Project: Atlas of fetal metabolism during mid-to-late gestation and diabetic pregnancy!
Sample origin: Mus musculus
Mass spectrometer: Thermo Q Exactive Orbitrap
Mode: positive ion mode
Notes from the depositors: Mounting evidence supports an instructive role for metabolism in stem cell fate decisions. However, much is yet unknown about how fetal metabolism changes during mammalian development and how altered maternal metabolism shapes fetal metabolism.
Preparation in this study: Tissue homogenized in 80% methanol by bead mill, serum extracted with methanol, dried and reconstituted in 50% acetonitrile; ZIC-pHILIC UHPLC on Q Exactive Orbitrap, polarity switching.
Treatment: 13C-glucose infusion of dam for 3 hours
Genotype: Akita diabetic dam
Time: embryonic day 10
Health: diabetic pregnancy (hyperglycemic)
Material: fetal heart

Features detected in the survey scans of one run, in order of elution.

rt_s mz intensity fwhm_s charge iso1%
577 303.0461 1.6e4 23 - -
577 213.1589 1.6e4 571 - -
577 156.0831 1.5e4 54 - -
577 550.8189 9.6e3 40 - -
577 198.0066 7.9e3 37 - -
580 364.0638 1.9e5 20 1 24
580 178.0535 1.6e5 20 - -
580 134.0445 1.4e5 20 - -
580 179.0569 9.1e4 20 - -
580 199.0333 3.4e4 40 - -
580 135.0478 3.2e4 20 - -
580 386.0456 3.0e4 20 - -
580 180.0602 2.8e4 17 - -
580 367.0738 2.7e4 20 - -
580 136.0512 2.5e4 20 - -
580 214.9703 2.3e4 44 - -
580 159.0396 2.0e4 13 - -
580 369.0806 1.8e4 13 - -
580 321.0567 1.8e4 20 - -
580 368.0772 1.6e4 13 - -
580 152.0559 1.2e4 13 - -
584 261.0361 1.7e5 17 1 25
584 508.0013 1.4e5 27 1 16
584 281.0726 9.1e4 17 1 25
584 319.1123 8.7e4 17 - -
584 225.0152 8.1e4 17 - -
584 243.0256 7.5e4 17 - -
584 212.0578 6.5e4 27 - -
584 212.0126 6.1e4 34 - -
584 131.1176 5.7e4 30 - -
584 264.0462 5.2e4 17 1 26
584 231.0353 4.0e4 17 - -
584 242.6408 3.1e4 20 - -
584 74.0969 3.0e4 61 - -
584 228.0253 2.8e4 17 - -
584 226.0182 2.7e4 17 - -
584 244.0287 2.4e4 13 - -
584 250.1278 2.2e4 23 - -
584 218.0285 1.8e4 20 - -
584 156.0243 1.5e4 61 - -
584 200.0352 1.4e4 13 - -
584 243.0735 1.3e4 30 - -
584 270.0811 1.3e4 13 - -
584 187.0959 1.0e4 337 - -
584 189.1785 9.8e3 77 - -
584 260.1273 7.6e3 53 - -
587 175.1436 3.0e5 20 1 10
587 278.0625 2.9e5 17 1 27
587 283.0179 2.1e5 20 1 27
587 284.0826 1.4e5 17 - -
587 211.0345 1.1e5 20 - -
587 289.0379 1.0e5 20 - -
587 267.0560 8.2e4 17 - -
587 286.0279 6.8e4 20 1 27
587 375.1131 6.4e4 17 - -
587 221.1485 2.3e4 20 - -
587 529.9849 2.3e4 27 - -
587 227.0222 2.2e4 14 - -
587 402.9763 2.2e4 17 - -
587 570.9969 1.9e4 30 - -
587 207.0051 1.7e4 14 - -
587 245.0325 1.6e4 14 - -
587 494.1048 1.4e4 14 - -
587 298.9920 1.4e4 14 - -
587 127.0388 1.3e4 14 - -
587 117.0698 1.3e4 141 - -
587 408.9964 1.1e4 14 - -
587 245.1488 8.4e3 41 - -
587 605.9775 7.4e3 17 - -
590 276.1544 3.3e5 17 1 11
590 304.1603 2.4e5 17 1 12
590 277.1019 6.5e4 13 - -
590 210.0391 5.6e4 20 - -
590 157.0240 4.3e4 17 - -
590 416.8708 1.4e4 77 - -
590 227.0292 1.3e4 27 - -
590 373.0492 1.0e4 17 - -
590 318.1287 9.5e3 57 - -
590 92.0709 8.8e3 160 - -
594 298.1362 3.0e4 21 - -
594 161.0916 2.4e4 27 - -
594 351.0673 2.3e4 24 - -
594 133.0606 1.9e4 47 - -
594 226.0455 1.0e4 17 - -
594 394.0896 9.8e3 14 - -
594 618.1801 9.7e3 121 - -
597 332.0525 6.3e4 139 1 27
597 278.9088 5.2e4 51 - -
597 262.1385 2.7e4 17 - -
597 360.8821 2.0e4 57 - -
597 458.8594 1.9e4 44 - -
597 268.0805 1.2e4 17 - -
597 549.9880 1.1e4 47 - -
597 226.0338 9.7e3 17 - -
597 81.0451 9.2e3 140 - -
600 305.0967 3.2e5 17 1 11
600 142.9477 1.7e5 54 - -
600 290.0971 1.4e5 24 1 11
600 240.9241 1.2e5 64 - -
600 327.0785 8.2e4 21 - -
600 478.8333 2.9e4 48 - -
600 308.1075 2.8e4 24 - -
600 380.8565 2.6e4 44 - -
600 436.8643 2.2e4 61 - -
600 346.0202 2.1e4 14 - -
600 452.0113 2.1e4 51 - -
600 378.0949 1.7e4 17 - -
600 452.8411 1.5e4 51 - -
600 312.0787 1.4e4 14 - -
600 354.0345 1.4e4 51 - -
600 300.8905 1.1e4 31 - -
600 234.0964 1.0e4 14 - -
600 379.9144 1.0e4 24 - -
600 438.8535 1.0e4 91 - -
600 183.9742 9.9e3 51 - -
600 330.0716 6.2e3 21 - -
604 340.0795 1.4e5 17 - -
604 192.0497 1.2e5 17 - -
604 328.9938 8.1e4 17 - -
604 262.9059 4.5e4 44 - -
604 395.0850 3.7e4 21 - -
604 350.9755 3.4e4 14 - -
604 212.0642 3.1e4 34 - -
604 362.0612 2.7e4 14 - -
604 212.0717 2.3e4 48 - -
604 158.9216 2.2e4 67 - -
604 408.1596 2.2e4 21 - -
604 164.9295 2.0e4 28 - -
604 366.1492 1.8e4 17 - -
604 217.9491 1.5e4 21 - -
604 297.9153 1.5e4 28 - -
604 104.0925 1.3e4 30 - -
604 331.1460 1.3e4 24 - -
604 143.1175 1.3e4 37 - -
604 275.9334 1.2e4 47 - -
604 185.1532 7.6e3 157 - -
604 171.1200 6.9e3 34 - -
604 395.8916 6.7e3 21 - -
604 213.1115 6.3e3 85 - -
607 147.1124 2.5e5 24 1 6
607 212.1362 3.3e4 67 - -
607 353.1539 1.0e4 24 - -
607 211.8485 9.7e3 43 - -
611 212.0903 2.2e5 23 - -
611 291.0812 1.2e5 17 - -
611 313.0628 5.0e4 17 - -
611 160.1076 4.6e4 47 - -
611 104.1109 4.0e4 30 - -
611 104.0800 2.3e4 34 - -
611 174.1596 2.0e4 64 - -
611 104.1026 1.7e4 34 - -
611 236.1117 1.6e4 44 - -
611 104.1125 1.4e4 23 - -
611 271.2257 1.1e4 126 - -
611 270.1801 9.3e3 146 - -
611 220.1769 8.8e3 475 - -
611 200.1389 8.5e3 17 - -
611 213.1227 8.2e3 43 - -
611 187.1072 8.1e3 147 - -
611 166.1433 7.6e3 38 - -
611 388.1949 6.9e3 64 - -
614 635.1390 3.7e5 17 1 29
614 105.1104 3.3e5 34 1 4
614 309.1644 3.3e5 20 1 18
614 307.0820 2.5e5 14 2 25
614 315.1571 1.7e5 20 1 11
614 273.1469 1.4e5 20 1 9
614 256.1645 9.8e4 519 - -
614 315.1845 5.6e4 20 - -
614 657.1209 4.5e4 17 - -
614 228.1951 4.4e4 580 - -
614 238.0371 4.0e4 17 - -
614 300.1907 3.0e4 24 - -
614 382.1989 2.9e4 20 - -
614 342.2007 2.6e4 27 - -
614 394.1441 2.4e4 20 - -
614 749.0792 2.1e4 14 - -
614 669.0767 2.1e4 14 - -
614 176.0914 2.0e4 263 - -
614 651.1111 1.9e4 14 - -
614 755.0936 1.9e4 17 - -
614 70.5705 1.7e4 14 - -
614 243.1365 1.5e4 34 - -
614 262.0495 1.4e4 77 - -
614 238.1791 1.3e4 542 - -
614 201.1118 1.2e4 253 - -
614 189.1226 1.1e4 84 - -
614 115.0753 1.1e4 151 - -
614 158.1647 9.4e3 17 - -
614 212.3403 9.2e3 36 - -
614 270.1914 9.0e3 40 - -
614 314.1786 8.9e3 109 - -
614 318.1536 8.7e3 41 - -
614 353.2056 6.9e3 23 - -
614 489.9957 6.6e3 50 - -
614 231.1428 6.4e3 74 - -
614 306.1801 6.4e3 54 - -
618 212.0603 1.1e5 94 1 7
618 277.1019 7.6e4 17 - -
618 204.1469 5.3e4 20 - -
618 590.0871 3.8e4 17 - -
618 134.9661 3.3e4 13 - -
618 184.0347 2.6e4 27 - -
618 191.0656 2.4e4 30 - -
618 105.1042 2.1e4 37 - -
618 308.9783 1.9e4 13 - -
618 173.1280 1.6e4 30 - -
618 158.1283 1.2e4 17 - -
618 279.1004 1.0e4 542 - -
618 186.1119 9.4e3 210 - -
618 421.3203 8.2e3 98 - -
618 330.2011 7.7e3 136 - -
618 208.1541 6.7e3 20 - -
618 144.1127 6.6e3 26 - -
621 711.1240 1.6e5 16 1 27
621 733.1080 7.0e4 20 1 38
621 612.1252 6.7e4 16 - -
621 265.1108 5.5e4 44 1 13
621 104.1353 4.4e4 31 - -
621 203.1597 2.8e4 17 - -
621 203.1418 2.3e4 20 - -
621 195.0247 2.0e4 17 - -
621 203.1795 1.7e4 13 - -
621 288.2521 7.2e3 137 - -
621 274.2728 6.0e3 26 - -
624 212.1265 7.9e4 50 - -
624 257.1679 1.6e4 217 - -
624 254.0649 1.6e4 36 - -
624 184.9486 9.7e3 13 - -
624 373.9002 9.3e3 30 - -
624 285.0686 7.2e3 13 - -
628 263.0863 6.0e4 20 - -
628 212.0105 3.5e4 26 - -
628 200.0186 2.0e4 16 - -
628 226.0450 1.5e4 37 - -
628 220.0811 1.2e4 30 - -
628 262.1427 1.0e4 444 - -
628 202.1066 9.4e3 206 - -
628 384.2194 8.3e3 129 - -
628 388.1076 7.7e3 13 - -
628 234.0965 7.2e3 23 - -
628 200.1639 6.4e3 109 - -
631 248.0208 2.3e5 16 - -
631 137.9828 2.1e5 20 - -
631 133.0274 1.7e5 16 - -
631 248.0755 8.0e4 16 - -
631 367.9694 5.0e4 16 - -
631 249.0708 4.9e4 16 - -
631 256.9268 4.8e4 23 - -
631 116.1070 4.8e4 40 - -
631 117.1022 3.8e4 33 - -
631 230.9942 3.3e4 16 - -
631 372.9248 3.3e4 16 - -
631 168.9892 3.2e4 13 - -
631 363.0141 3.2e4 13 - -
631 186.0156 2.2e4 13 - -
631 210.0606 2.0e4 33 - -
631 350.9526 1.9e4 16 - -
631 116.0107 1.8e4 16 - -
631 254.9720 1.8e4 13 - -
631 104.1016 1.7e4 30 - -
631 273.9535 1.7e4 26 - -
631 227.0293 1.6e4 33 - -
631 179.0091 1.6e4 20 - -
631 320.0535 1.2e4 13 - -
631 190.9712 1.2e4 13 - -
631 217.9875 1.1e4 16 - -
631 146.1171 1.1e4 167 - -
631 431.8901 1.1e4 20 - -
631 397.1009 1.1e4 16 - -
631 115.0947 6.2e3 47 - -
634 252.9761 2.2e5 16 - -
634 257.9315 1.1e5 23 - -
634 176.9610 9.1e4 30 - -
634 193.9876 4.1e4 30 - -
634 235.9496 3.7e4 16 - -
634 240.9050 3.3e4 20 - -
634 465.9463 2.7e4 16 - -
634 153.9566 2.3e4 16 - -
634 222.0962 1.8e4 20 - -
634 585.8949 1.6e4 16 - -
634 470.9018 1.6e4 16 - -
634 235.9592 1.5e4 23 - -
634 273.9054 1.4e4 20 - -
634 120.9564 1.3e4 13 - -
634 139.9785 1.1e4 16 - -
634 259.9274 1.1e4 13 - -
634 390.9172 1.0e4 16 - -
634 178.9857 9.7e3 156 - -
634 217.0697 8.2e3 13 - -
634 205.0702 7.0e3 13 - -
634 184.0237 6.1e3 16 - -
637 262.8869 7.3e4 26 - -
637 183.9647 4.5e4 30 - -
637 158.9120 3.0e4 30 - -
637 226.0338 1.7e4 23 - -
637 377.8802 1.5e4 16 - -
637 473.9733 1.2e4 23 - -
637 355.9076 1.0e4 20 - -
637 224.0195 9.6e3 20 - -
637 382.8351 9.2e3 16 - -
637 218.9742 8.6e3 23 - -
637 343.9678 7.1e3 16 - -
637 260.1273 6.9e3 26 - -
637 239.9694 6.8e3 23 - -
637 331.0008 5.6e3 27 - -
641 142.9382 1.9e5 33 - -
641 120.9660 1.9e4 30 - -
641 278.8608 1.9e4 23 - -
641 234.0602 1.7e4 17 - -
641 260.0004 1.6e4 26 - -
641 316.9504 1.2e4 30 - -
641 244.0226 1.1e4 20 - -
641 144.9340 1.1e4 23 - -
641 218.0401 1.1e4 13 - -
641 438.8407 9.2e3 26 - -
641 433.8867 8.9e3 23 - -
641 357.9227 8.4e3 23 - -
641 161.9921 8.1e3 20 - -
641 250.0912 6.7e3 16 - -
641 333.0561 6.1e3 21 - -
641 118.0498 5.9e3 44 - -
641 84.0811 5.7e3 17 - -
644 198.9428 5.6e4 40 - -
644 240.9145 3.9e4 20 - -
644 262.8963 3.0e4 17 - -
644 354.0247 2.9e4 30 - -
644 164.9200 2.3e4 20 - -
644 356.0742 2.0e4 17 - -
644 452.0012 2.0e4 17 - -
644 444.0297 1.8e4 21 - -
644 318.8912 1.6e4 20 - -
644 338.8909 1.4e4 40 - -
644 218.9420 1.2e4 26 - -
644 529.9809 9.9e3 14 - -
644 300.9729 9.1e3 23 - -
644 398.8574 9.1e3 30 - -
644 484.9734 7.4e3 24 - -
644 250.0373 6.4e3 17 - -
644 342.1687 6.2e3 30 - -
644 172.1691 5.7e3 21 - -
647 502.0003 2.6e4 24 - -
647 192.0498 2.1e4 14 - -
647 460.1002 1.7e4 21 - -
647 240.0493 9.8e3 30 - -
647 506.9561 9.1e3 17 - -
647 164.0078 6.9e3 14 - -
651 212.1761 4.0e4 54 - -
651 157.0352 2.9e4 21 - -
651 215.0154 2.9e4 21 - -
651 264.0705 1.6e4 14 - -
654 338.9004 2.4e4 41 - -
654 152.0913 2.3e4 31 - -
654 380.8565 2.1e4 41 - -
654 342.2008 1.7e4 27 - -
654 256.8979 1.3e4 58 - -
654 478.8330 1.1e4 34 - -
654 357.9324 9.3e3 65 - -
654 209.1283 8.7e3 17 - -
654 395.8918 8.1e3 38 - -
654 452.8417 7.9e3 31 - -
654 436.8774 7.7e3 14 - -
654 156.0697 5.7e3 34 - -
658 142.9477 2.3e5 83 - -
658 134.1172 1.3e5 31 1 7
658 240.9241 1.0e5 65 - -
658 262.9059 6.5e4 69 - -
658 218.9834 4.6e4 89 - -
658 158.9215 2.7e4 83 - -
658 260.0096 2.1e4 89 - -
658 452.0117 2.0e4 62 - -
658 316.9598 1.8e4 72 - -
658 360.8822 1.8e4 48 - -
658 297.9153 1.8e4 79 - -
658 183.9742 1.8e4 83 - -
658 300.9825 1.7e4 72 - -
658 410.0298 1.5e4 55 - -
658 141.1018 1.3e4 48 - -
658 278.8797 1.1e4 62 - -
658 373.9099 1.1e4 55 - -
658 414.8829 1.1e4 45 - -
658 458.8596 8.6e3 31 - -
658 103.0867 8.5e3 51 - -
658 436.8649 7.6e3 31 - -
658 322.9640 7.6e3 69 - -
658 226.1792 7.0e3 130 - -
658 430.8596 6.6e3 14 - -
658 405.1976 6.4e3 14 - -
658 156.0978 6.3e3 21 - -
661 133.0908 2.4e4 10 - -
661 213.1199 2.2e4 21 - -
661 175.1436 2.1e4 24 - -
661 300.8904 1.8e4 76 - -
661 379.9144 1.1e4 48 - -
661 99.0555 7.7e3 418 - -
661 136.0753 7.3e3 113 - -
665 100.1123 2.1e5 51 1 6
665 212.0635 3.6e4 41 - -
665 133.0856 1.4e4 14 - -
665 402.2249 1.4e4 17 - -
